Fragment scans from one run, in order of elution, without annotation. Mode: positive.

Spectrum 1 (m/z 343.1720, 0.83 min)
```
62.057=10
105.033=11
108.097=10
112.029=11
123.013=11
140.043=10
163.075=21
163.114=10
172.074=11
181.081=11
183.101=100
184.102=14
195.076=10
209.937=10
223.090=10
243.039=11
298.071=11
341.282=15
```

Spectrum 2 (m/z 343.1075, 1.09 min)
```
98.867=10
106.041=15
133.064=16
147.107=10
152.102=9
157.078=12
163.076=31
172.952=10
174.036=9
181.052=12
181.084=19
183.099=100
188.984=9
222.129=10
229.127=10
244.007=9
259.061=10
272.073=9
```

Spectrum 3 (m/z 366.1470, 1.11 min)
```
105.085=74
126.064=56
149.135=57
157.092=64
183.097=100
186.975=74
193.040=58
199.101=55
207.059=53
208.095=68
218.097=78
224.116=56
243.104=60
251.087=88
273.067=78
284.125=74
329.819=58
348.147=62
```

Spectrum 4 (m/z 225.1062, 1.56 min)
```
55.917=11
68.019=12
94.067=12
97.968=10
108.088=16
114.090=100
115.088=13
121.946=15
137.059=12
152.061=12
158.040=9
163.010=13
179.000=11
182.945=14
184.992=12
191.009=11
202.013=10
223.090=13
```

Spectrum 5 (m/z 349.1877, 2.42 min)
```
97.070=11
124.881=10
143.088=11
153.055=15
153.816=12
154.059=17
170.066=13
183.061=12
185.081=100
210.104=13
222.013=10
233.078=11
234.129=12
269.086=12
278.038=11
293.161=12
328.177=12
349.190=35
```

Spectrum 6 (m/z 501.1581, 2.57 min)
```
137.062=8
138.055=8
139.037=7
145.016=7
181.067=7
183.061=7
184.071=8
193.079=8
241.144=8
251.130=9
283.152=20
297.112=8
299.148=19
300.155=8
301.089=11
317.112=7
369.138=8
501.157=100
```

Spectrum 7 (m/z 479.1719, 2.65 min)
```
125.056=43
153.052=52
166.065=26
167.069=42
178.061=64
179.037=30
182.061=38
185.080=46
192.077=33
194.058=56
195.061=32
197.081=35
221.083=36
235.101=31
241.142=33
251.127=100
264.100=40
283.155=34
```

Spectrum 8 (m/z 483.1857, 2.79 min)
```
52.051=16
137.056=21
149.058=16
151.040=25
177.054=37
251.125=19
252.135=31
265.136=22
267.124=33
267.164=38
269.073=16
283.152=33
284.156=21
285.109=16
297.118=19
298.077=16
299.117=15
481.265=100
```

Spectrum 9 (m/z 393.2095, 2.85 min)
```
107.084=10
119.085=10
133.068=12
134.084=12
142.086=11
145.100=11
149.021=12
150.108=10
162.057=11
167.071=13
167.118=10
174.101=11
209.078=25
264.073=11
279.126=10
286.163=10
309.094=11
393.210=100
```

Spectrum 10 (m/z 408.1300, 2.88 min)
```
97.037=15
106.026=45
109.027=24
124.039=100
144.081=17
152.052=16
167.082=14
187.900=16
209.078=22
249.128=22
251.091=16
268.067=19
278.159=30
278.179=31
302.087=14
349.176=22
367.128=14
381.192=23
```

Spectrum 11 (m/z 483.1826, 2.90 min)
```
123.041=23
137.057=37
153.022=21
167.069=21
181.051=28
205.064=23
222.065=21
227.060=24
251.124=22
267.161=29
281.133=23
283.147=24
295.148=44
297.169=31
299.142=29
341.117=33
481.259=83
483.183=100
```

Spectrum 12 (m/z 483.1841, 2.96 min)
```
98.975=5
132.088=5
137.059=12
174.060=6
181.060=8
223.104=7
225.091=7
239.058=5
239.124=6
265.085=8
266.091=6
267.144=5
269.132=6
281.131=18
283.152=10
297.115=9
481.264=47
483.185=100
```

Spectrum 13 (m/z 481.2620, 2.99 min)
```
122.037=5
123.045=3
137.060=8
138.064=4
167.069=3
169.054=3
172.079=4
183.078=3
193.062=3
194.072=3
210.067=3
221.061=3
251.115=3
259.085=4
265.082=4
281.136=3
282.095=3
481.260=100
```

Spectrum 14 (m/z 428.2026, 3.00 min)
```
98.982=25
104.108=42
116.059=12
117.069=16
125.001=34
125.097=16
125.119=11
141.072=16
166.063=12
173.096=13
184.074=100
201.091=19
206.094=12
233.116=31
267.158=33
410.180=14
425.220=17
428.206=20
```

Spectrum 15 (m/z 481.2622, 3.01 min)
```
122.036=8
137.061=11
165.070=5
167.043=6
193.084=7
194.075=6
211.073=6
222.066=6
223.090=6
239.122=7
249.117=5
265.086=6
265.136=5
267.156=6
271.097=9
285.108=6
297.109=6
481.261=100
```

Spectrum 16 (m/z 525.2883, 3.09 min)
```
133.027=9
142.024=9
151.037=13
166.112=10
167.067=16
175.067=9
181.049=67
219.105=19
265.138=9
267.162=17
268.158=11
279.122=16
281.137=15
283.150=11
284.159=9
297.169=10
319.148=13
525.289=100
```

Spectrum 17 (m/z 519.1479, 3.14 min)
```
117.031=25
175.074=34
181.048=38
189.085=25
219.104=35
265.143=27
267.160=34
277.116=26
281.139=65
289.098=31
291.120=49
293.134=39
294.924=24
295.149=50
299.074=38
307.159=28
419.187=26
519.154=100
```

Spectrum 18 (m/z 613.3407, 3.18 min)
```
98.033=4
121.062=3
149.062=3
151.079=3
167.075=4
181.050=25
205.079=3
265.143=3
267.156=7
325.157=3
349.161=3
352.214=3
353.197=13
367.180=4
367.205=4
369.230=7
370.226=5
613.341=100
```

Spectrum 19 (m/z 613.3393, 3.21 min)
```
137.056=10
167.072=13
181.050=51
182.053=10
200.107=8
237.068=8
267.156=40
268.161=14
307.155=8
311.182=8
325.199=10
353.185=13
367.170=14
367.208=18
369.188=16
369.227=48
370.231=9
613.340=100
```

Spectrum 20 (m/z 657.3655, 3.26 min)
```
137.066=9
151.041=17
152.039=9
153.054=9
155.074=10
175.075=6
181.049=45
182.050=14
267.156=13
285.151=9
289.083=7
295.075=6
342.920=6
351.212=8
369.223=11
393.201=7
639.288=7
657.371=100
```

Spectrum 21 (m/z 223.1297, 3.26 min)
```
107.085=14
109.064=22
113.043=13
115.048=13
118.133=13
133.066=12
133.098=12
146.040=13
149.101=13
157.056=17
171.087=13
173.019=16
179.042=12
198.112=13
201.082=19
207.133=14
219.094=19
223.131=100
```

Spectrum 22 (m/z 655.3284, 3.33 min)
```
123.080=3
133.073=3
151.039=8
172.097=3
181.051=6
189.094=3
247.138=3
265.112=4
271.153=3
285.132=36
286.132=6
337.165=3
339.177=3
391.169=9
393.189=100
394.189=28
395.199=7
397.228=4
```

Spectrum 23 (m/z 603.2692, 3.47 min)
```
131.082=24
140.045=27
153.024=29
155.066=23
167.072=25
181.045=27
184.072=24
209.049=67
227.057=100
228.061=24
245.064=33
263.134=21
309.161=24
319.152=21
323.188=29
413.210=26
415.165=63
600.377=24
```

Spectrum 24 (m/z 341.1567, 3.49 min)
```
97.062=15
105.031=14
105.069=24
119.087=15
124.021=16
125.031=19
130.087=16
142.023=14
153.052=18
169.088=16
174.073=15
180.130=15
181.049=100
217.111=14
267.145=15
323.175=16
339.173=31
341.153=27
```

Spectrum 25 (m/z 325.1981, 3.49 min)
```
91.056=8
105.072=10
128.061=9
138.034=8
141.092=8
142.082=8
145.096=8
146.081=10
157.101=8
165.096=9
170.056=8
181.055=8
221.120=8
245.113=9
282.178=8
323.142=10
323.174=15
325.200=100
```

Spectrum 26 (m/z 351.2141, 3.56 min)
```
91.056=8
105.030=8
114.069=7
119.093=7
129.071=9
136.078=7
141.026=9
149.056=7
167.063=7
167.116=9
171.104=13
181.050=9
211.135=8
314.174=8
333.202=42
335.192=8
349.172=14
351.214=100
```

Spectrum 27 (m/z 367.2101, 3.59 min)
```
109.070=17
133.071=11
156.137=13
183.152=32
184.149=14
185.113=30
204.101=12
205.136=13
233.116=13
249.144=11
251.004=11
251.125=73
291.146=13
293.130=17
294.175=12
349.197=30
365.191=24
367.207=100
```

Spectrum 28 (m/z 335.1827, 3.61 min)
```
87.872=12
91.052=12
131.060=11
137.061=15
140.008=11
141.066=11
142.075=13
151.035=11
157.104=11
166.094=11
183.038=12
221.073=16
226.088=11
277.127=11
287.126=12
297.090=14
333.165=16
335.184=100
```

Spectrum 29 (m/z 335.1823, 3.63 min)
```
52.966=10
107.086=10
121.099=11
131.092=11
137.058=16
144.053=9
155.083=17
159.080=10
167.079=11
175.116=10
199.104=9
202.083=10
211.025=9
263.102=10
270.330=10
315.150=15
333.163=14
335.186=100
```

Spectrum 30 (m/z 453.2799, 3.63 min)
```
135.078=5
147.157=5
149.096=8
165.060=8
167.081=7
175.108=5
225.110=5
245.115=5
267.150=6
285.074=6
335.147=6
397.182=5
406.239=6
433.238=8
435.269=9
450.253=5
451.264=33
453.282=100
```

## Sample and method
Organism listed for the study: Homo sapiens
Acquired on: maXis
Preparation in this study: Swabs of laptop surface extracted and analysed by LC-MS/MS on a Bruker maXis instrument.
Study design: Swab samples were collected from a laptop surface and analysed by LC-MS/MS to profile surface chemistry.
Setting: laptop surface
Material: laptop surface swab
Title: laptop v3
